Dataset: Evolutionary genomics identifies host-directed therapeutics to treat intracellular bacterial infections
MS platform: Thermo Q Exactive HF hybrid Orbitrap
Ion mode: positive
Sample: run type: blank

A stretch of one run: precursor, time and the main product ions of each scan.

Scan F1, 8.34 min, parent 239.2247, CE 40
peak_mz,Int.
2563.7222,84
2159.2708,75
1541.1138,85
1352.7592,80
976.5490,71
721.9338,81
547.1849,71
301.7875,100
278.6716,68
242.3553,73
239.1195,81

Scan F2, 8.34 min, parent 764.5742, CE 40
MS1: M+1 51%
peak_mz,Int.
102.1283,100
85.1020,1
60.0817,9

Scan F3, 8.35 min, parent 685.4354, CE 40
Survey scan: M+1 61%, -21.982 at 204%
peak_mz,Int.
685.4347,100
599.7526,8
508.8857,7
301.8106,15
171.8189,8
91.0584,9

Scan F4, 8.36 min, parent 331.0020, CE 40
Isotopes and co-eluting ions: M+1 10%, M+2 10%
peak_mz,Int.
311.0386,3
301.7827,5
253.0009,4
176.9898,8
174.9928,5
159.8451,3
113.0604,21
98.9849,100
88.1129,4
78.9020,4

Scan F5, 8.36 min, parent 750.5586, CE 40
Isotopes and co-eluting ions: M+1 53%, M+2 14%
peak_mz,Int.
88.1128,100

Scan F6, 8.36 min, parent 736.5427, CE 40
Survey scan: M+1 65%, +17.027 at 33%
peak_mz,Int.
528.1263,3
425.3439,3
334.0349,3
301.7971,5
104.0443,3
88.1126,5
87.0059,3
74.0973,100
57.0708,4
56.9078,3

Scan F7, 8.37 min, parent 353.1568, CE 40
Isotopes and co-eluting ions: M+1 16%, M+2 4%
peak_mz,Int.
353.1574,100
301.8086,7
172.1048,3
154.1234,3
80.9489,4

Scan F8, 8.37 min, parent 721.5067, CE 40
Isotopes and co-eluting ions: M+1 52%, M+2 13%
peak_mz,Int.
647.1614,2
431.3970,2
301.7858,3
59.0613,100
58.9855,1

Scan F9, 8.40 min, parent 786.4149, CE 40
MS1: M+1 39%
peak_mz,Int.
786.4164,100
301.8087,78
301.7741,44
88.1132,64
83.9129,39

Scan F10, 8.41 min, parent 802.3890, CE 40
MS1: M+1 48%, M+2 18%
peak_mz,Int.
494.8701,97
128.9279,88
122.7950,84
112.4069,93
89.2719,96
86.0281,85
81.7982,100
61.8520,94

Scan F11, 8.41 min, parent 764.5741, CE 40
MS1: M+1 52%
peak_mz,Int.
102.1283,100
60.0816,10

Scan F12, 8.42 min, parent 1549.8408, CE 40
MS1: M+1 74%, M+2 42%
peak_mz,Int.
787.4149,3
786.4157,100
570.4260,1
459.4854,1
301.8081,4
281.0156,1
203.1780,1

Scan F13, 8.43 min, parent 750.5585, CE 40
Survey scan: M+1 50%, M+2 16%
peak_mz,Int.
88.1128,100

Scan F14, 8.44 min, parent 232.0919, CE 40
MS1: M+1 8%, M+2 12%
peak_mz,Int.
232.0921,100
164.4646,6
77.6566,5
77.6324,6
72.6808,5
70.3089,6
66.7692,6

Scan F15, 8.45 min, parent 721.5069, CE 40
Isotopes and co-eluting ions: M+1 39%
peak_mz,Int.
510.3011,4
301.7881,16
221.7497,3
98.8716,4
59.0613,100
53.9123,3

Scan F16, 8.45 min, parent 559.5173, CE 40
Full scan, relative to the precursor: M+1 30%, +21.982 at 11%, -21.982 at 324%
peak_mz,Int.
559.5181,100
530.2877,17
304.2481,15
301.7862,27
245.7304,16
234.8771,17
184.8292,15
102.1283,18

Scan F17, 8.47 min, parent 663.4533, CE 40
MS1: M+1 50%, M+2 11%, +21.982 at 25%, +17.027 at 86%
peak_mz,Int.
663.4580,13
607.3910,55
551.3294,67
495.2670,66
439.2041,76
383.1412,79
379.7255,2
327.0784,100
307.1095,3
301.7928,10
251.0468,18
233.0378,4
177.8144,2
147.1171,7
132.0941,3
102.1283,4
91.0550,4
88.1130,2
57.0708,58
53.9390,2

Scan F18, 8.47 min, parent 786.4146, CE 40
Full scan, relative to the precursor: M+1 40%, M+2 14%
peak_mz,Int.
786.4131,29
581.1774,7
530.7874,7
349.7522,6
305.7430,8
301.8035,7
178.8443,7
152.8528,7
88.1127,100

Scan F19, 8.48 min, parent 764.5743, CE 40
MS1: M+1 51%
peak_mz,Int.
102.1283,100
85.1019,1
60.0816,9

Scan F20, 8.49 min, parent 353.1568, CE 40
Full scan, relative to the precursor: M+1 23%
peak_mz,Int.
353.1572,100
301.7938,7
154.1234,7
80.9484,7

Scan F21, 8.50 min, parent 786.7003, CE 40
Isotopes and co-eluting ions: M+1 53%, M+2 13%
peak_mz,Int.
301.7853,5
234.9791,1
218.8473,1
187.8428,1
146.0186,1
105.0010,2
88.1129,100
57.0708,2

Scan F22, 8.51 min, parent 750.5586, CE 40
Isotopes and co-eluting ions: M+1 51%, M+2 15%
peak_mz,Int.
88.1128,100

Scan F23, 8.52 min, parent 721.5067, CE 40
peak_mz,Int.
694.6700,1
418.4170,2
397.2750,35
347.2918,3
301.7825,6
301.3755,1
260.1903,1
179.9339,1
120.8572,1
119.1217,1
111.0672,1
81.1021,1
59.0613,100

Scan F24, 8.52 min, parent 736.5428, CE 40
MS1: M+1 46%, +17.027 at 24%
peak_mz,Int.
705.0253,3
466.7897,4
465.5449,3
329.0344,3
267.1348,3
181.1315,3
88.1129,3
86.9292,3
74.0973,100

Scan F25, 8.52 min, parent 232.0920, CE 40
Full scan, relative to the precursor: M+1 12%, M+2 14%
peak_mz,Int.
232.0925,100
178.2743,6
129.7168,7
107.4500,7
106.1480,7
95.8237,6
78.7544,6
64.7118,6

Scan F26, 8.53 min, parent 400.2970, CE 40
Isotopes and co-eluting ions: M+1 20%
peak_mz,Int.
216.7534,8
133.9688,9
125.8030,8
88.1129,100
78.5620,8
58.5949,8

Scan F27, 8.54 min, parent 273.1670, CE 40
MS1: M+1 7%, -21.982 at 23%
peak_mz,Int.
273.1670,100
117.0775,6
102.1286,8

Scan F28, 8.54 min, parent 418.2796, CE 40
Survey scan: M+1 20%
peak_mz,Int.
265.8494,13
231.9041,11
134.9484,11
88.1128,100
61.0400,10

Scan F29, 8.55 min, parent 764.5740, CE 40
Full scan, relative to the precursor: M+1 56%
peak_mz,Int.
102.1283,100
85.1016,1
60.0817,8

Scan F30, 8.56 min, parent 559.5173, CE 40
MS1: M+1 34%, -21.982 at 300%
peak_mz,Int.
559.5187,100
203.5380,13
135.5123,12
121.9868,15
90.3475,11
63.7569,12
59.2401,12

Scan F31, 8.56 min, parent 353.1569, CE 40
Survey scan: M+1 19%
peak_mz,Int.
353.1574,100
301.8082,7
241.2559,3
154.1232,3
90.9774,3
80.9487,4

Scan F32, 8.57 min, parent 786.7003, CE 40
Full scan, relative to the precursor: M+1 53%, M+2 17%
peak_mz,Int.
523.7879,1
437.7617,1
393.2041,1
364.8870,1
338.8503,1
301.7731,1
118.9902,1
105.0015,2
88.1128,100

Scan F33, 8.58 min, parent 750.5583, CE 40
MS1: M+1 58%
peak_mz,Int.
88.1128,100

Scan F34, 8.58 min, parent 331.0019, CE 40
peak_mz,Int.
301.8001,6
176.9893,11
174.9922,5
113.0602,16
102.1278,4
98.9848,100
70.8860,3

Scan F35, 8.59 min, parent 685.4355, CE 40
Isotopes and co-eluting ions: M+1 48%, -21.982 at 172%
peak_mz,Int.
685.4352,100
633.6670,10
315.3599,9
301.7928,27
91.0584,7

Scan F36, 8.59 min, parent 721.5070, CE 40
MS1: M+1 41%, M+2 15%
peak_mz,Int.
622.9836,2
586.5822,1
572.4330,2
397.2747,11
340.2806,1
301.8026,3
59.0613,100
54.0340,1

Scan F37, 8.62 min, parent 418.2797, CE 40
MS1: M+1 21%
peak_mz,Int.
356.6775,11
148.0545,13
105.9214,10
88.1129,100

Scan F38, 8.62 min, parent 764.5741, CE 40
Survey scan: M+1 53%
peak_mz,Int.
102.1283,100
85.1020,2
60.0817,8

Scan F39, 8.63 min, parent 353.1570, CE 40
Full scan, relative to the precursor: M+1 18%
peak_mz,Int.
353.1574,100
301.7981,4
154.1245,3
132.9725,2
70.9878,2
53.0343,2

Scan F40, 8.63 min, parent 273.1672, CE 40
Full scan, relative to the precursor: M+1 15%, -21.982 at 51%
peak_mz,Int.
273.1673,100
189.1133,9
102.1286,9
82.0595,6
74.9458,6
